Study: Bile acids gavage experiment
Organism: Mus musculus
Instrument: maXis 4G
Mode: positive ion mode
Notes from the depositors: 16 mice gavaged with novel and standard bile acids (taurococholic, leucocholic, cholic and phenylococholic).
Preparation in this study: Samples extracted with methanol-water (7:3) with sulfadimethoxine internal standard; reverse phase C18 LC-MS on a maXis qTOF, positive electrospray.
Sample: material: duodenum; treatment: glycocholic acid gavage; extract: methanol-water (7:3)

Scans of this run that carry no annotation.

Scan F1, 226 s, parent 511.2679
86.1015 12
116.0739 9
129.1043 5
143.1198 6
157.1355 21
171.1137 35
173.1301 5
185.1294 11
199.1807 10
201.1237 9
211.1451 5
227.1771 5
229.1183 7
229.1529 23
239.1752 9
284.1963 100
285.1999 12
300.1579 9
369.2828 9
397.2790 23
494.2705 7
495.2722 5

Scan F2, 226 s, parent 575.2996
86.1028 50
120.0825 43
129.1025 43
132.1040 39
136.0786 29
155.0845 48
159.0941 55
185.1289 46
185.1662 35
199.1806 31
201.1195 28
203.1400 48
215.1395 34
226.1212 71
227.1028 48
229.1197 33
229.1538 46
284.1346 33
346.0822 32
357.2111 100
358.2182 29
359.1552 42

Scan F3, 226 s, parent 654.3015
120.0828 13
129.1037 20
143.1204 23
147.0783 19
147.1136 14
171.1142 43
187.1451 15
201.1223 30
215.1397 25
229.1562 21
244.1277 100
245.1318 18
261.1547 15
263.1370 20
270.1781 28
284.1594 18
295.1082 19
429.2341 22
522.2289 13
542.3185 21
651.3535 16
652.3231 13

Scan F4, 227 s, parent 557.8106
86.1003 13
104.0562 7
120.0851 8
129.1053 11
136.0777 7
172.1159 13
187.1076 7
201.0869 9
201.1278 9
215.1398 16
217.1370 100
218.1406 16
227.1030 12
245.1307 38
246.1341 5
260.1911 7
272.1227 18
316.1659 7
340.1855 9
357.2087 7
486.2890 37
487.2922 13

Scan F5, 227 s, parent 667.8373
129.1054 7
155.0826 18
186.0872 6
199.1073 5
201.1198 6
203.1393 12
215.1405 7
217.1374 5
226.1190 29
227.1053 7
229.1216 8
229.1537 17
245.1354 5
263.1428 6
339.2018 6
357.2118 100
358.2013 22
403.1919 11
459.2417 6
522.2368 5
602.2925 8
602.7988 7

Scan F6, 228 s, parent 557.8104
86.1007 11
129.1040 8
136.0770 8
172.1167 17
185.1270 10
199.1443 8
201.0850 7
201.1231 10
213.1581 7
215.1382 8
217.1369 100
218.1409 13
227.1026 11
228.1307 8
229.1534 10
245.1311 43
260.1971 13
272.1228 11
316.1662 7
340.1787 8
486.2907 37
487.2968 12

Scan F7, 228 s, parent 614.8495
86.0999 20
120.0838 21
129.1052 31
147.0803 19
155.0844 26
159.0944 18
177.0552 39
183.1479 22
187.1075 17
201.1209 76
215.1397 39
229.1175 100
229.1546 60
279.1376 22
285.1573 24
302.1472 17
357.2089 17
384.2271 18
441.1920 17
486.2564 17
502.2670 17
614.8459 16

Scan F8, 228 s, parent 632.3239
86.1005 63
147.0784 82
155.0835 34
187.1105 59
201.1227 49
203.1391 32
211.1445 33
216.0986 71
217.1198 40
226.1185 58
229.1525 51
243.1328 32
263.1375 37
278.1166 55
279.1360 48
300.1532 39
332.1829 33
357.2129 100
358.2152 35
415.2170 59
514.2861 46
630.3697 37

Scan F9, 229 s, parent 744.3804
187.1460 19
215.1427 28
217.1188 35
244.1302 27
247.1106 100
283.1791 35
358.1921 18
397.2072 16
402.1591 42
459.2479 37
510.2903 27
513.2975 60
515.2438 22
516.2592 17
529.2783 90
530.2825 26
553.2939 52
569.3743 17
741.3560 28
741.4282 18
742.3965 29
744.3889 63

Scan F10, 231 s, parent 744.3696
129.1031 18
147.0786 15
215.1382 19
227.0981 15
229.1528 26
247.1102 58
260.0884 21
283.1764 20
331.1266 22
402.1547 29
459.2440 31
513.3016 25
515.2499 23
521.2281 26
529.2758 100
530.2809 32
553.2947 23
554.3013 17
614.3113 20
615.3148 20
627.3528 16
742.4041 23

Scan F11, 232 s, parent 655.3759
86.1025 14
101.0753 10
110.0744 13
120.0833 11
129.1075 12
130.0534 24
147.0792 73
201.1254 18
211.1447 10
212.1026 38
215.1388 13
229.1521 18
260.1594 35
296.1985 19
325.1859 35
454.2268 22
471.2542 100
472.2599 14
513.3042 18
526.2970 15
584.3423 26
585.3463 10

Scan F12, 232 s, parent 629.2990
129.1049 25
130.0514 27
143.1186 28
146.0643 29
147.0791 59
174.0619 42
185.1261 22
187.1079 27
215.1368 25
217.1321 22
229.1540 100
234.1227 29
244.1253 25
260.1592 32
262.1160 22
263.1360 28
288.0984 59
300.1523 40
399.2223 34
626.3845 35
627.3704 31
629.2992 30

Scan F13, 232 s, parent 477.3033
86.1013 22
110.0765 25
116.0737 23
120.0842 33
129.1050 47
155.0818 22
173.1301 24
183.1487 26
187.1447 23
199.1806 86
200.1820 21
201.1241 36
215.1411 39
227.1735 100
228.1743 21
229.1542 28
263.1396 38
284.1241 52
300.1509 20
328.0931 35
397.2137 29
475.1623 34

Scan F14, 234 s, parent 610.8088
86.1015 13
120.0842 25
129.1051 29
147.1115 13
159.0932 71
169.1330 15
187.1440 14
197.1292 17
199.1823 18
201.1228 18
215.1473 13
227.1010 18
229.1568 100
230.1595 27
257.1613 19
285.1555 74
286.1518 15
288.1333 14
316.1263 21
328.2231 19
373.1440 15
384.2185 65

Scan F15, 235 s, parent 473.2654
86.1029 51
110.0748 24
120.0830 38
129.1049 77
132.1051 25
143.1198 26
159.0906 32
183.1149 40
183.1518 25
185.1656 31
199.1821 23
201.1245 100
205.0992 25
229.1180 75
229.1592 25
230.1207 32
245.1284 35
245.1845 40
263.1420 26
302.1463 87
303.1490 24
342.2013 39

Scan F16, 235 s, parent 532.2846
86.1023 40
110.0745 43
120.0852 29
126.0242 25
129.1040 37
130.0660 30
132.0856 36
136.0791 28
155.0820 26
159.0927 100
171.1138 25
173.1278 25
183.1496 34
187.1434 27
197.1306 44
201.1246 52
229.1210 36
245.1132 25
274.1181 25
287.1430 32
288.1317 24
335.2357 37

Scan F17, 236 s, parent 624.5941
120.0830 3
129.1063 4
201.1212 3
215.1397 4
229.1543 8
240.1345 3
326.1705 3
355.1561 5
361.6890 13
362.1901 7
374.2144 7
407.2126 4
418.2300 9
418.7338 3
459.7490 5
468.7572 6
469.2586 5
487.2967 4
519.2815 3
554.2844 4
622.0264 100
623.0303 15

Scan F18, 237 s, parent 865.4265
157.1361 21
201.1241 17
229.1182 19
235.1063 15
263.1020 17
300.1535 100
334.1365 19
344.1408 29
385.2412 24
413.2347 37
415.1798 16
447.2173 23
528.2687 43
529.2721 23
562.2510 58
633.2919 30
675.3330 58
676.3384 23
746.3766 31
747.3732 19
847.4216 18
865.4294 70

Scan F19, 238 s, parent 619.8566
101.0763 9
129.1031 10
136.0759 8
171.1119 12
173.1295 13
183.1515 9
187.1073 11
201.1231 10
211.1426 8
215.1413 17
227.1015 17
228.1331 10
229.1163 20
229.1557 100
230.1592 17
235.1082 9
243.1337 15
263.0989 8
263.1382 17
315.1685 9
357.1767 8
433.2435 8

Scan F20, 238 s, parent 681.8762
86.1025 29
120.0827 12
129.1045 12
136.0794 12
159.0928 17
197.1283 11
201.1232 16
203.1025 13
211.1461 13
213.0902 11
215.1377 26
217.1189 100
218.1261 11
227.0988 13
229.1146 27
229.1555 30
245.0849 11
263.1366 31
342.2006 27
441.2659 15
593.2924 11
679.3803 13

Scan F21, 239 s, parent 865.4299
86.1031 18
129.1059 23
185.1262 28
201.1237 18
219.1116 20
229.1209 30
263.1038 20
274.0969 18
300.1570 100
344.1452 49
385.2410 25
413.2439 24
518.2529 22
528.2666 63
529.2673 23
562.2462 39
563.2476 18
633.2889 44
675.3297 36
746.3756 36
747.3736 20
865.4318 60

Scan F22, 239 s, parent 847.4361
86.1015 9
201.1262 9
217.0804 8
229.1180 6
229.1559 9
244.1283 100
245.1360 12
274.1064 10
286.1396 8
342.2050 6
359.1892 8
387.1911 21
470.2529 6
500.2704 9
529.2629 6
597.2844 5
599.3027 6
615.3016 9
710.3842 5
728.3755 6
807.9918 14
845.4122 6

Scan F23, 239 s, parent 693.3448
120.0836 20
129.1064 39
136.0771 17
171.1145 17
181.0985 16
183.1509 17
185.0906 18
197.1291 18
199.1075 14
201.1251 44
217.0894 14
229.1188 100
229.1544 27
235.1079 33
237.1246 17
242.1510 18
244.1312 21
263.1013 14
279.1330 14
300.1570 13
344.1461 20
457.2303 25

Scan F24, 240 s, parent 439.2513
84.0882 17
86.1012 62
102.0602 23
110.0736 22
116.0724 25
120.0835 24
129.1056 65
157.1352 35
158.0927 30
175.1211 59
183.1521 21
185.1263 26
187.0913 17
197.1029 17
199.1818 40
201.1269 21
215.1124 33
226.1180 100
232.1397 40
244.1696 24
246.1174 21
345.2216 63

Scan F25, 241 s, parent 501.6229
86.1031 37
102.0591 22
110.0753 35
120.0829 36
129.1046 83
136.0784 46
159.0919 29
175.1178 42
185.1662 78
197.1272 37
199.1089 63
213.1609 41
215.1368 25
227.1038 41
243.1347 23
244.1285 23
303.1792 25
355.1651 27
374.2127 100
375.2173 28
407.2081 22
487.2885 25

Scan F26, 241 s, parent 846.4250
147.0804 3
187.1072 4
204.0832 3
229.1531 9
244.1290 100
245.0846 3
245.1337 17
246.1480 5
263.1056 3
357.2106 7
371.1534 4
417.1847 3
462.2744 4
472.2574 3
541.2917 4
556.3719 3
726.3978 4
808.0058 8
842.3751 3
843.4700 4
844.4568 4
846.4145 5

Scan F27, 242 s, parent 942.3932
204.0882 16
244.1316 27
369.1247 26
383.1938 30
388.0962 35
501.1712 46
572.2097 48
573.2321 23
601.3170 25
611.3368 47
643.2539 67
644.2477 33
716.3484 22
756.3439 45
757.3345 26
774.4080 18
855.4150 40
856.4263 18
939.4220 19
939.4802 17
940.5637 16
942.4066 100

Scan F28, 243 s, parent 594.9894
84.0859 9
86.1001 9
110.0756 14
120.0839 8
129.1054 65
147.1152 8
159.0939 24
166.0625 46
204.1348 42
209.1405 27
215.1423 10
220.1091 25
237.1342 100
238.1363 12
240.1328 14
251.1465 9
350.2163 25
390.2117 38
391.2138 8
560.3184 8
566.2885 11
594.9899 15

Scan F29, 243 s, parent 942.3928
204.0856 42
229.1550 45
313.1958 36
330.1417 31
388.0851 30
388.1112 33
397.2082 37
428.2651 29
457.3557 31
473.1929 41
501.1782 55
572.2175 97
601.3414 43
611.3401 50
643.2546 96
644.2448 39
716.3591 35
756.3310 74
798.2681 30
939.4333 48
939.4971 46
942.3969 100

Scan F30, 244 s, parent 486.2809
86.1023 24
120.0849 73
129.1059 70
136.0802 20
159.0945 17
169.1362 17
173.1307 22
175.1207 17
184.1082 18
197.1288 20
201.1235 18
207.1153 16
209.0905 19
215.1394 23
226.1252 15
229.1535 29
240.1361 30
243.1401 38
244.1293 22
261.1628 20
263.1403 100
416.2924 28

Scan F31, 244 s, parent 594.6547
84.0861 14
86.1012 16
110.0748 22
129.1043 73
136.0805 11
147.1155 18
159.0930 31
166.0633 40
201.1229 13
204.1344 48
209.1414 30
215.1375 13
220.1083 32
229.1540 13
237.1349 100
240.1313 13
251.1527 12
315.1658 12
350.2164 39
390.2116 36
391.2173 11
560.3147 10

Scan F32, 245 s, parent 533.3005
84.0840 22
86.1015 33
120.0842 48
126.0265 26
129.1060 51
147.0780 22
157.1297 22
159.0916 31
173.1290 20
185.1288 32
187.1428 19
201.1241 29
213.1601 20
215.1402 100
217.1336 22
226.1163 19
231.1164 19
335.2259 30
362.2028 22
460.2471 25
462.2642 58
463.2715 26

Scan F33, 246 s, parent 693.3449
86.1015 10
110.0749 11
120.0849 17
129.1060 22
136.0795 10
157.1356 41
185.1290 35
186.1284 11
201.1246 52
215.1391 13
226.1213 14
229.1174 27
229.1517 9
230.1223 12
281.1226 10
300.1537 100
301.1527 13
344.1448 10
385.2444 13
395.1974 7
415.1805 11
528.2665 8

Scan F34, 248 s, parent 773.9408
126.0235 2
337.2517 2
355.2626 3
462.2662 34
463.2679 8
480.2755 100
481.2798 27
482.2770 10
498.2865 21
499.2916 5
516.2980 26
517.3016 6
518.2982 2

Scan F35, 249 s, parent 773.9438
337.2512 3
355.2608 3
462.2643 24
463.2675 6
480.2754 100
481.2786 30
482.2765 9
498.2859 15
499.2897 5
516.2968 19
517.3013 6
518.2982 2

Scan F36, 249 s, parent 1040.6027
462.2616 17
463.2649 6
480.2769 100
481.2792 36
482.2757 11
483.2848 5
498.2862 22
499.2965 7
512.2635 5
514.2718 3
515.2931 3
516.2969 87
517.2963 23
518.3094 6
533.3246 12
538.2770 19
539.2797 5
1031.5894 80
1032.5966 50
1033.5925 27
1034.5852 7
1035.6146 3

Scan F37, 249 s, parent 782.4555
126.0268 2
355.2593 2
462.2655 15
463.2635 4
480.2756 100
481.2798 23
482.2791 8
498.2898 16
499.2919 6
516.2975 23
517.3026 7
518.2961 2
520.2723 2
533.3247 2
538.2804 20
539.2867 4

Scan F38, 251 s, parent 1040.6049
462.2716 6
480.2211 4
480.2768 100
481.2786 26
482.2826 9
498.2883 25
499.2952 7
500.2904 4
516.2966 59
517.3003 15
518.3123 4
533.3261 15
534.3243 4
538.2784 21
539.2774 7
1031.4647 4
1031.5050 3
1031.5925 74
1032.5945 51
1033.5930 29
1034.5952 10
1035.5990 3

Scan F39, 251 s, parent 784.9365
126.0248 3
355.2657 4
462.2653 19
463.2632 4
464.2620 2
480.2784 100
481.2813 33
482.2758 11
483.2781 3
498.2873 27
499.2891 9
516.2969 20
517.3052 4
518.2966 2
533.3222 3
534.3275 2
538.2805 32
539.2847 12
540.2844 2

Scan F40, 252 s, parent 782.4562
126.0235 2
338.2552 2
355.2636 4
462.2638 16
463.2681 7
480.2757 100
481.2805 30
482.2776 9
498.2879 30
499.2873 11
500.2909 2
516.2969 22
517.2980 9
518.3039 3
520.2669 3
533.3279 11
534.3311 3
538.2817 26
539.2849 8

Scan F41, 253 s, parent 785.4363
126.0250 3
337.2532 2
355.2606 2
462.2650 19
463.2730 6
464.2604 3
480.2768 100
481.2790 41
482.2788 9
483.2750 3
498.2873 28
499.2916 15
500.2821 3
516.2953 24
517.2989 8
518.3108 3
520.2743 2
533.3223 7
535.3174 3
538.2777 30
539.2812 8
540.2835 3

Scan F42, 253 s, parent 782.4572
462.2668 16
463.2756 4
480.2759 100
481.2795 25
482.2776 8
498.2872 25
499.2871 9
500.2898 3
516.2973 21
517.2977 7
518.3005 2
533.3253 8
534.3339 2
538.2781 19
539.2806 6

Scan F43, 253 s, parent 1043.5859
462.2665 10
463.2673 4
480.2754 100
481.2786 33
482.2784 9
498.2854 29
499.2928 8
501.2880 2
516.2993 29
517.3003 15
532.3167 3
533.3235 15
534.3284 2
538.2812 24
539.2798 5
540.2866 2
1013.5547 2
1031.5933 56
1032.4852 3
1032.5964 49
1033.5916 22
1034.6016 14

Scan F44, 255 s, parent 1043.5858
462.2667 12
463.2693 4
480.2762 100
481.2805 40
482.2809 12
483.2825 4
498.2870 28
499.2943 10
514.2805 5
515.2834 5
516.2960 56
517.3021 18
518.3051 5
532.2867 5
533.3260 16
538.2794 26
539.2845 13
1031.5936 95
1032.5947 68
1033.5929 28
1034.5980 11
1035.6084 6

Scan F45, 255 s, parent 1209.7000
462.2686 7
463.2673 4
480.2745 41
481.2789 12
482.2677 4
483.2755 6
498.2892 9
499.2916 5
516.3002 24
517.3081 8
518.2999 4
533.3105 9
533.3516 6
538.2812 4
1014.5689 4
1030.6273 4
1031.5909 100
1032.5942 71
1033.5983 30
1034.5857 16
1035.6360 5
1053.5748 11

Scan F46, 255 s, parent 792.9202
115.0877 4
126.0258 5
229.1541 7
327.2578 5
337.2558 9
355.2675 6
363.2172 4
450.2784 5
462.2626 32
463.2736 11
480.2762 100
481.2799 20
482.2687 6
498.2854 22
499.3024 5
516.2849 10
533.3121 5
538.2816 32
539.2781 7
540.2748 7
554.2601 6
634.3447 4

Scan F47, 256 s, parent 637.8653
123.0604 7
136.0814 10
171.1502 7
199.1435 11
199.1802 37
201.0905 9
215.1407 8
227.0980 7
227.1754 62
229.1548 67
268.1681 8
286.1777 13
296.1581 11
314.1705 100
326.2480 35
327.2402 15
328.2191 8
362.2002 10
413.2356 33
425.3130 11
441.3131 9
480.2709 8

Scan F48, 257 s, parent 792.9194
126.0257 8
187.1051 4
263.1505 4
337.2491 11
355.2694 4
356.2687 5
462.2661 28
463.2729 7
480.2769 100
481.2805 37
482.2827 11
498.2882 14
499.2589 4
514.2773 4
515.2835 4
516.3154 10
520.2838 4
533.3229 5
536.2698 4
538.2805 33
539.2841 14
540.2826 4

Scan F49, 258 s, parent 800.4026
126.0266 6
171.1145 6
185.1718 5
245.1322 5
246.1488 5
263.1398 7
462.2651 16
463.2596 7
464.2639 5
465.2773 6
480.2769 100
481.2859 30
482.2777 16
496.2713 6
498.2915 15
499.2866 6
502.2719 5
514.2766 6
516.3014 6
538.2795 9
539.2798 5
715.4332 5

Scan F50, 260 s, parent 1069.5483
126.0228 8
462.2643 16
463.2619 9
480.2777 100
481.2783 36
482.2848 17
496.2697 19
497.2917 8
498.2884 24
499.2964 14
516.2994 19
517.2954 7
517.3290 8
536.2588 9
537.2620 10
538.2792 56
539.2856 16
979.4931 8
997.5011 12
1032.5841 11
1034.5006 12
1051.5142 10

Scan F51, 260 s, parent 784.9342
126.0247 4
337.2521 4
355.2653 3
462.2676 19
463.2651 6
480.2746 100
481.2801 22
482.2757 10
496.2733 8
496.3195 3
497.3111 3
498.2848 31
499.2825 9
500.2822 5
516.2936 18
517.3062 7
518.2917 3
533.3294 4
536.2706 11
537.2699 3
538.2786 33
539.2850 10

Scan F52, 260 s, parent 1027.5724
462.2631 13
480.2763 100
481.2769 17
496.2704 32
497.2734 8
498.2853 36
499.2870 6
514.2815 14
515.2841 5
516.2960 37
517.3011 6
1011.5649 6
1013.5782 3

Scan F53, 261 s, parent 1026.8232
462.2643 10
480.2758 100
481.2774 13
496.2721 54
497.2737 11
498.2847 38
499.2906 5
514.2804 18
515.2822 5
516.2977 35
517.3011 4
1011.5629 8
1012.5673 3
1013.5726 3

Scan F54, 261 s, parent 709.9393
126.0203 5
186.1215 9
212.1020 9
214.1186 100
215.1233 12
244.1659 23
282.1815 5
299.2057 28
300.2076 8
311.1716 6
327.2029 47
328.2082 11
330.1579 6
357.2556 7
370.1982 5
460.0768 5
462.2688 5
463.2691 6
480.2773 18
481.2800 9
547.3364 10
649.8438 5

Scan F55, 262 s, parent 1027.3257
462.2656 10
463.2688 3
478.2610 3
480.2756 100
481.2792 16
482.2819 3
496.2712 45
497.2740 10
498.2873 38
499.2885 5
514.2802 15
515.2842 6
516.2974 33
517.3005 7
769.4426 3
897.9969 2
898.2643 2
1011.5604 6
1012.5712 5
1013.5735 3

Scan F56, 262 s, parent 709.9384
212.1029 8
214.1189 100
215.1266 9
228.1446 8
229.1523 7
244.1669 34
245.1299 18
268.1658 6
295.1280 12
296.1416 6
299.2075 25
300.2065 12
327.2031 61
353.2520 6
355.1998 6
357.2470 8
424.2574 7
462.2649 10
480.2733 8
539.2479 61
540.2514 21
562.2952 14

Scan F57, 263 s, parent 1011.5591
126.0249 6
161.1332 4
337.2647 4
399.2568 3
460.2559 7
462.2602 27
463.2717 10
471.2587 5
478.2657 18
479.2627 4
480.2751 74
481.2798 18
482.2761 6
496.2086 5
496.2702 100
497.2755 37
498.2851 22
499.2796 3
516.2869 4
518.2474 4
538.2656 4
887.5496 5

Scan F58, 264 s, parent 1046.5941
462.2692 32
480.2775 90
481.2797 24
482.2859 13
496.2708 100
497.2682 30
498.2754 48
499.2845 14
514.2768 26
516.2999 52
518.2479 24
531.3032 31
532.3000 15
533.3262 28
536.2623 21
538.2732 41
1011.5581 14
1012.5721 25
1030.5786 14
1031.5864 60
1032.5934 38
1033.5936 11

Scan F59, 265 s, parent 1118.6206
425.3081 5
464.2803 5
478.2550 5
480.2697 13
481.2835 6
489.3080 5
496.2669 15
498.2958 6
531.2542 100
532.2554 38
533.2538 7
536.2607 7
538.2902 6
588.3724 8
589.4008 4
694.3187 18
695.3193 10
793.3741 4
794.3835 5
872.5222 4
972.5380 4
1118.6312 93

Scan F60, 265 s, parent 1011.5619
126.0229 8
203.1005 3
353.2384 4
460.2462 3
462.2646 18
463.2657 3
464.2810 7
478.2557 14
479.2706 4
480.2259 4
480.2744 50
481.2759 15
482.2816 4
496.2703 100
497.2717 27
498.2780 16
499.2891 7
500.2989 3
516.2946 9
538.2764 6
886.5472 6
887.5385 3

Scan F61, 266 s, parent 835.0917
126.0221 3
143.1200 5
203.1033 100
204.1053 20
350.1672 13
460.2523 5
462.2652 9
463.2666 3
464.2859 6
478.2526 4
480.2817 15
481.2724 7
496.2383 3
496.2801 14
497.2759 5
498.2933 4
499.2861 4
510.3263 5
516.3201 4
538.2695 5
617.2812 4
623.4226 6

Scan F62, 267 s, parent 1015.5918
126.0261 8
203.1033 4
337.2514 4
355.2624 4
460.2482 4
462.2668 29
463.2685 9
464.2804 74
465.2842 23
466.2828 8
478.2626 9
480.2761 100
481.2797 32
482.2897 21
483.2852 6
496.2704 53
497.2750 21
498.2856 27
499.2902 8
500.2964 7
516.2999 9
517.2975 5

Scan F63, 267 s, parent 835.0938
120.0843 6
201.1234 6
203.1024 100
204.1048 16
208.0576 6
215.1398 6
302.1673 5
350.1671 18
351.1803 7
462.2656 13
464.2755 13
465.2781 5
480.2815 12
481.2745 9
496.2712 6
497.2763 7
498.2030 6
498.2906 4
539.2833 5
606.3075 5
628.3374 6
694.2874 5
